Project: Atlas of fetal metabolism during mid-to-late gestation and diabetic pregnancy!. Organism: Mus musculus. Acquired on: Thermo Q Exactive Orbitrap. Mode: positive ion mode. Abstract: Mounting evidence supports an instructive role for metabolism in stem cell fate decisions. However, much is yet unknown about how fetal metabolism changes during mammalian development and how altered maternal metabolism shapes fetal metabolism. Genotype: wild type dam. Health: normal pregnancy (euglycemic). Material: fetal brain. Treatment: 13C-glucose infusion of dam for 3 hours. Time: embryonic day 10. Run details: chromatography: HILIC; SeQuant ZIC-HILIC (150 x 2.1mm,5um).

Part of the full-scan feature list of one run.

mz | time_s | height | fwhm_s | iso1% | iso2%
122.0960 | 1380 | 7.8e3 | 27 | - | -
169.1327 | 1383 | 7.2e4 | 30 | - | -
181.1326 | 1383 | 4.7e4 | 20 | - | -
188.9568 | 1383 | 4.3e4 | 20 | - | -
151.0859 | 1383 | 3.6e4 | 23 | - | -
190.9564 | 1383 | 3.4e4 | 27 | - | -
180.1010 | 1383 | 2.9e4 | 23 | - | -
236.1997 | 1383 | 2.3e4 | 17 | - | -
433.3541 | 1383 | 1.8e4 | 17 | - | -
162.0906 | 1383 | 1.7e4 | 20 | - | -
154.1219 | 1383 | 1.2e4 | 23 | - | -
396.9136 | 1383 | 1.1e4 | 113 | - | -
170.1532 | 1383 | 1.0e4 | 23 | - | -
168.1375 | 1383 | 9.9e3 | 52 | - | -
164.1062 | 1383 | 8.4e3 | 24 | - | -
250.1899 | 1383 | 8.2e3 | 24 | - | -
220.1320 | 1386 | 1.0e5 | 20 | 16 | -
202.1217 | 1386 | 9.5e4 | 20 | - | -
181.1690 | 1386 | 2.1e4 | 17 | - | -
195.1847 | 1386 | 1.8e4 | 17 | - | -
179.1169 | 1386 | 1.0e4 | 28 | - | -
246.2413 | 1390 | 2.3e5 | 17 | 14 | -
158.0957 | 1390 | 3.9e4 | 21 | - | -
226.1580 | 1390 | 1.9e4 | 17 | - | -
313.3193 | 1390 | 9.4e3 | 21 | - | -
219.1480 | 1390 | 8.9e3 | 61 | - | -
285.2882 | 1390 | 7.5e3 | 17 | - | -
218.2102 | 1393 | 7.3e4 | 21 | 13 | -
122.0597 | 1393 | 5.6e4 | 28 | - | -
144.0801 | 1393 | 2.3e4 | 24 | - | -
195.1121 | 1393 | 1.1e4 | 35 | - | -
164.9698 | 1393 | 8.6e3 | 139 | - | -
198.1267 | 1393 | 6.9e3 | 14 | - | -
130.0646 | 1393 | 6.1e3 | 93 | - | -
210.9291 | 1393 | 5.1e3 | 75 | - | -
162.0697 | 1393 | 4.8e3 | 25 | - | -
184.1687 | 1397 | 2.0e4 | 38 | - | -
198.0542 | 1397 | 1.2e4 | 18 | - | -
230.9154 | 1397 | 5.9e3 | 43 | - | -
147.0546 | 1397 | 5.8e3 | 25 | - | -
138.0655 | 1400 | 1.9e4 | 42 | - | -
180.0799 | 1400 | 7.4e3 | 18 | - | -
85.0510 | 1400 | 4.5e3 | 58 | - | -
186.9516 | 1404 | 1.4e4 | 139 | - | -
147.0757 | 1404 | 1.3e4 | 127 | - | -
136.1115 | 1404 | 1.1e4 | 62 | - | -
142.0258 | 1404 | 6.0e3 | 68 | - | -
188.9471 | 1404 | 5.7e3 | 83 | - | -
194.1280 | 1404 | 4.4e3 | 129 | - | -
237.1843 | 1404 | 3.9e3 | 61 | - | -
188.0909 | 1404 | 3.8e3 | 50 | - | -
169.0010 | 1407 | 1.1e4 | 136 | - | -
171.1196 | 1407 | 6.1e3 | 79 | - | -
200.9671 | 1411 | 2.2e4 | 150 | - | -
308.0891 | 1411 | 9.3e3 | 86 | - | -
202.9625 | 1411 | 8.7e3 | 136 | - | -
298.3450 | 1411 | 6.6e3 | 36 | - | -
198.0072 | 1411 | 6.0e3 | 94 | - | -
642.5991 | 1411 | 5.3e3 | 36 | - | -
258.2776 | 1411 | 4.7e3 | 32 | - | -
281.2650 | 1411 | 3.9e3 | 40 | - | -
391.9581 | 1414 | 9.3e3 | 178 | - | -
270.3137 | 1414 | 9.3e3 | 39 | - | -
151.0317 | 1414 | 7.2e3 | 25 | - | -
170.9965 | 1414 | 4.6e3 | 79 | - | -
216.9411 | 1414 | 4.0e3 | 57 | - | -
214.9825 | 1418 | 1.6e4 | 182 | - | -
181.9961 | 1425 | 8.0e3 | 129 | - | -
194.9964 | 1429 | 3.3e4 | 147 | - | -
242.2827 | 1429 | 2.3e4 | 58 | 17 | -
210.0273 | 1429 | 1.2e4 | 147 | - | -
139.9872 | 1429 | 3.4e3 | 22 | - | -
193.0010 | 1432 | 8.6e4 | 143 | - | -
178.9853 | 1432 | 4.5e4 | 143 | - | -
214.2517 | 1432 | 2.0e4 | 68 | - | -
180.9807 | 1432 | 1.7e4 | 132 | - | -
212.0235 | 1432 | 5.4e3 | 101 | - | -
181.0136 | 1432 | 3.8e3 | 54 | - | -
196.0118 | 1436 | 1.3e4 | 122 | - | -
216.9781 | 1436 | 6.0e3 | 133 | - | -
196.9941 | 1436 | 5.0e3 | 90 | - | -
295.9709 | 1436 | 4.8e3 | 126 | - | -
199.0958 | 1440 | 3.8e3 | 25 | - | -
207.0166 | 1443 | 1.3e4 | 133 | - | -
251.1991 | 1443 | 3.5e3 | 36 | - | -
194.0043 | 1447 | 5.6e3 | 94 | - | -
89.0711 | 1447 | 3.6e3 | 29 | - | -
212.1040 | 1451 | 1.7e4 | 51 | - | -
244.2619 | 1451 | 5.6e3 | 44 | - | -
232.1894 | 1451 | 4.2e3 | 47 | - | -
322.0345 | 1451 | 3.8e3 | 54 | - | -
224.0903 | 1462 | 3.9e3 | 94 | - | -
212.0771 | 1469 | 6.5e3 | 54 | - | -
164.1063 | 1469 | 3.8e3 | 29 | - | -
229.1788 | 1469 | 3.7e3 | 33 | - | -
180.1122 | 1469 | 3.6e3 | 40 | - | -
212.1141 | 1472 | 9.4e3 | 50 | - | -
230.1294 | 1472 | 5.5e3 | 36 | - | -
208.1264 | 1472 | 3.7e3 | 32 | - | -
194.1530 | 1479 | 1.2e4 | 50 | - | -
170.0806 | 1479 | 3.7e3 | 22 | - | -
212.1264 | 1483 | 1.4e4 | 36 | - | -
241.1433 | 1483 | 4.2e3 | 87 | - | -
300.9264 | 1483 | 4.0e3 | 40 | - | -
212.1106 | 1487 | 7.2e3 | 68 | - | -
212.0641 | 1487 | 6.6e3 | 18 | - | -
157.1328 | 1487 | 4.0e3 | 76 | - | -
91.0544 | 1490 | 5.2e3 | 36 | - | -
212.1780 | 1494 | 1.6e4 | 36 | - | -
409.2420 | 1494 | 6.1e3 | 175 | - | -
309.1789 | 1494 | 4.2e3 | 68 | - | -
200.1713 | 1494 | 3.8e3 | 53 | - | -
306.2982 | 1501 | 4.0e3 | 22 | - | -
328.0092 | 1501 | 3.6e3 | 25 | - | -
258.2776 | 1505 | 5.5e3 | 50 | - | -
201.1475 | 1505 | 4.4e3 | 217 | - | -
222.1684 | 1505 | 4.3e3 | 61 | - | -
155.0694 | 1505 | 3.8e3 | 57 | - | -
251.1261 | 1508 | 5.4e3 | 217 | - | -
199.1319 | 1508 | 5.0e3 | 175 | - | -
241.1782 | 1508 | 4.8e3 | 115 | - | -
195.1369 | 1508 | 4.5e3 | 224 | - | -
171.1196 | 1512 | 7.1e3 | 39 | - | -
331.1712 | 1512 | 4.4e3 | 35 | - | -
237.1843 | 1515 | 4.3e3 | 64 | - | -
188.0909 | 1515 | 4.2e3 | 64 | - | -
269.2093 | 1515 | 4.1e3 | 114 | - | -
251.1990 | 1515 | 3.9e3 | 36 | - | -
212.1759 | 1519 | 3.7e4 | 21 | - | -
171.1718 | 1519 | 1.3e4 | 67 | - | -
212.1076 | 1519 | 8.7e3 | 14 | - | -
192.1374 | 1519 | 4.7e3 | 94 | - | -
323.1679 | 1519 | 4.1e3 | 133 | - | -
239.1992 | 1519 | 3.8e3 | 25 | - | -
344.2250 | 1519 | 3.7e3 | 57 | - | -
230.2465 | 1522 | 6.2e4 | 43 | 16 | -
171.1038 | 1522 | 7.0e3 | 136 | - | -
226.1212 | 1522 | 5.0e3 | 39 | - | -
344.0321 | 1522 | 4.2e3 | 32 | - | -
212.1354 | 1526 | 7.7e3 | 25 | - | -
254.1484 | 1526 | 4.5e3 | 67 | - | -
246.1685 | 1526 | 3.8e3 | 32 | - | -
202.1218 | 1526 | 3.7e3 | 21 | - | -
171.0869 | 1529 | 9.3e3 | 32 | - | -
346.0294 | 1529 | 3.8e3 | 35 | - | -
159.1484 | 1533 | 7.3e3 | 235 | - | -
267.1699 | 1533 | 4.3e3 | 107 | - | -
212.1045 | 1537 | 2.5e4 | 89 | - | -
171.1194 | 1537 | 9.0e3 | 74 | - | -
177.0849 | 1537 | 5.2e3 | 265 | - | -
140.0699 | 1537 | 4.8e3 | 74 | - | -
198.0541 | 1537 | 4.8e3 | 28 | - | -
138.0907 | 1537 | 4.6e3 | 199 | - | -
232.1894 | 1537 | 4.6e3 | 92 | - | -
152.0697 | 1537 | 4.5e3 | 35 | - | -
452.3919 | 1537 | 4.4e3 | 168 | - | -
256.2255 | 1537 | 4.2e3 | 50 | - | -
190.1154 | 1537 | 3.9e3 | 50 | - | -
304.2980 | 1544 | 1.4e4 | 53 | - | -
161.1164 | 1544 | 4.2e3 | 82 | - | -
82.0528 | 1544 | 4.1e3 | 35 | - | -
260.1476 | 1544 | 3.7e3 | 42 | - | -
138.0543 | 1544 | 3.6e3 | 42 | - | -
341.2161 | 1547 | 5.4e3 | 113 | - | -
211.0956 | 1547 | 4.4e3 | 154 | - | -
212.1041 | 1551 | 2.2e4 | 21 | - | -
154.1218 | 1551 | 3.6e3 | 28 | - | -
202.2154 | 1558 | 2.4e4 | 46 | - | -
230.1293 | 1558 | 4.9e3 | 39 | - | -
331.1715 | 1558 | 4.5e3 | 28 | - | -
212.0592 | 1561 | 3.4e4 | 21 | - | -
194.1529 | 1561 | 9.9e3 | 56 | - | -
490.9772 | 1561 | 6.4e3 | 35 | - | -
137.0243 | 1561 | 4.2e3 | 143 | - | -
134.0802 | 1561 | 4.1e3 | 39 | - | -
212.0140 | 1565 | 1.4e4 | 42 | - | -
194.1280 | 1565 | 4.8e3 | 49 | - | -
229.1255 | 1565 | 4.6e3 | 142 | - | -
283.1013 | 1568 | 6.0e3 | 35 | - | -
200.1714 | 1568 | 4.3e3 | 42 | - | -
268.1528 | 1568 | 4.3e3 | 147 | - | -
173.1275 | 1568 | 4.2e3 | 67 | - | -
212.1076 | 1572 | 1.0e4 | 74 | - | -
228.2672 | 1572 | 8.0e3 | 113 | - | -
215.1377 | 1579 | 4.6e3 | 28 | - | -
241.1783 | 1582 | 4.4e3 | 45 | - | -
198.1480 | 1586 | 5.0e3 | 242 | - | -
240.1216 | 1586 | 4.4e3 | 28 | - | -
143.0696 | 1586 | 4.3e3 | 31 | - | -
212.0898 | 1589 | 7.3e4 | 28 | - | -
388.3396 | 1589 | 4.4e3 | 35 | - | -
212.0623 | 1593 | 3.8e4 | 56 | - | -
212.1359 | 1593 | 8.4e3 | 77 | - | -
146.1168 | 1593 | 4.9e3 | 77 | - | -
200.2362 | 1596 | 8.3e3 | 112 | - | -
214.2156 | 1596 | 7.1e3 | 56 | - | -
174.1844 | 1596 | 5.1e3 | 31 | - | -
468.3865 | 1596 | 4.9e3 | 170 | - | -
245.2094 | 1596 | 4.9e3 | 164 | - | -
239.1476 | 1600 | 7.7e3 | 255 | - | -
